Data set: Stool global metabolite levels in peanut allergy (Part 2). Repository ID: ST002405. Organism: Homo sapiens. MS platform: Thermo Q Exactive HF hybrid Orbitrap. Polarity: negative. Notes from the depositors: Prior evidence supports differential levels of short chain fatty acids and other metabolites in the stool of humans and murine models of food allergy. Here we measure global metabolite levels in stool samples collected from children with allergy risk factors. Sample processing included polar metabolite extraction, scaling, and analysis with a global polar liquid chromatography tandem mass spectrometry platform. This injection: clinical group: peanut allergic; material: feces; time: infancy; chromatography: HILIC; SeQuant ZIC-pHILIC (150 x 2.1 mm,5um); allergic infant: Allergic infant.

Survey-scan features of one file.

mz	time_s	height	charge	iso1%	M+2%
213.1041	190	4.4e6	2	20	-
245.0671	190	2.0e6	2	18	-
243.1148	190	1.9e6	1	3	-
248.1292	190	1.5e6	1	11	-
368.1901	190	6.4e5	1	23	-
463.3067	190	4.2e5	1	41	-
368.0689	192	8.9e6	1	11	3
418.2141	192	6.7e6	1	18	2
233.1019	192	5.9e6	2	22	-
214.1447	192	8.2e5	-	-	-
262.1228	192	5.8e5	2	23	-
187.0882	192	4.6e5	2	16	-
305.1185	192	4.4e5	-	-	-
329.2334	192	4.0e5	1	19	-
143.1071	194	4.9e5	-	-	-
263.1306	196	2.9e6	2	21	-
257.1122	196	4.0e5	2	27	-
293.1404	196	3.7e5	-	-	-
389.2699	197	1.4e6	1	24	-
212.0963	197	1.1e6	2	20	-
264.1384	197	1.0e6	2	29	-
316.6488	197	4.5e5	-	-	-
257.1659	199	9.0e5	1	16	6
288.6193	199	7.9e5	2	23	-
301.1560	199	5.9e5	1	22	-
232.1015	199	5.4e5	-	-	-
234.0445	201	1.2e6	2	32	-
445.1900	201	1.0e6	1	25	-
232.0943	201	4.8e5	-	-	-
224.0616	201	4.7e5	2	33	-
200.1288	203	1.1e7	1	6	-
443.1743	203	7.3e5	1	25	-
403.2488	203	6.3e5	1	30	-
153.0187	203	5.7e5	-	-	-
547.2950	203	5.6e5	1	27	-
93.0334	203	3.6e5	-	-	-
234.1098	205	1.6e8	2	27	-
253.0645	205	1.9e7	2	21	-
295.1556	205	1.3e7	2	32	-
469.2265	205	9.8e6	1	20	1
391.2853	205	2.6e6	1	28	-
591.3193	205	1.9e6	1	40	7
305.1245	205	1.8e6	2	32	-
465.3219	205	1.2e6	1	27	-
254.0624	205	1.2e6	2	22	-
231.0517	205	9.4e5	-	-	-
343.0456	205	8.6e5	1	21	-
195.0769	205	5.5e5	-	-	-
449.3271	205	5.3e5	-	-	-
199.0702	207	4.5e7	2	20	-
399.1483	207	1.4e7	1	16	3
199.0756	207	1.1e7	1	9	-
294.1480	207	9.0e6	2	25	-
589.3030	207	3.8e6	1	32	-
235.1813	207	2.4e6	1	12	-
221.1014	207	2.3e6	2	20	-
200.0680	207	1.4e6	-	-	-
234.1737	207	1.3e6	2	16	-
243.1709	207	6.3e5	-	-	-
164.9775	207	5.6e5	-	-	-
227.5808	207	5.1e5	-	-	-
303.1712	207	4.8e5	-	-	-
247.0825	207	4.0e5	-	-	-
479.3010	207	3.9e5	1	35	-
345.1816	207	3.7e5	-	-	-
234.6751	207	3.6e5	-	-	-
218.0853	209	5.4e6	1	11	-
235.0509	209	4.3e6	2	30	-
220.0976	209	4.1e6	-	-	-
235.5524	209	1.2e6	-	-	-
239.1281	209	8.2e5	-	-	-
481.3168	209	7.4e5	1	27	-
163.1044	209	7.3e5	-	-	-
514.2842	209	4.5e5	-	-	-
451.3430	209	4.3e5	1	17	-
327.2177	209	4.1e5	-	-	-
199.1205	209	4.1e5	-	-	-
211.1336	209	4.0e5	-	-	-
96.9579	209	4.0e5	-	-	-
235.1173	211	8.2e8	2	27	-
405.2649	211	7.6e7	1	20	-
471.2424	211	6.6e7	1	20	3
236.1153	211	3.0e7	2	22	-
192.0621	211	3.3e6	2	18	-
214.0935	211	1.9e6	2	23	-
533.2424	211	1.0e6	1	17	-
385.1325	211	9.8e5	-	-	-
310.1426	211	7.0e5	-	-	-
877.5143	211	6.1e5	-	-	-
301.1378	211	5.5e5	-	-	-
273.1246	211	4.9e5	-	-	-
443.2107	211	4.6e5	-	-	-
240.0742	211	4.2e5	-	-	-
207.0675	211	4.1e5	-	-	-
220.1391	211	3.7e5	-	-	-
281.1403	211	3.7e5	-	-	-
149.0599	212	4.0e7	1	6	-
254.0721	212	8.4e6	2	19	-
186.1130	212	8.0e6	1	7	-
235.1827	212	7.1e6	2	26	-
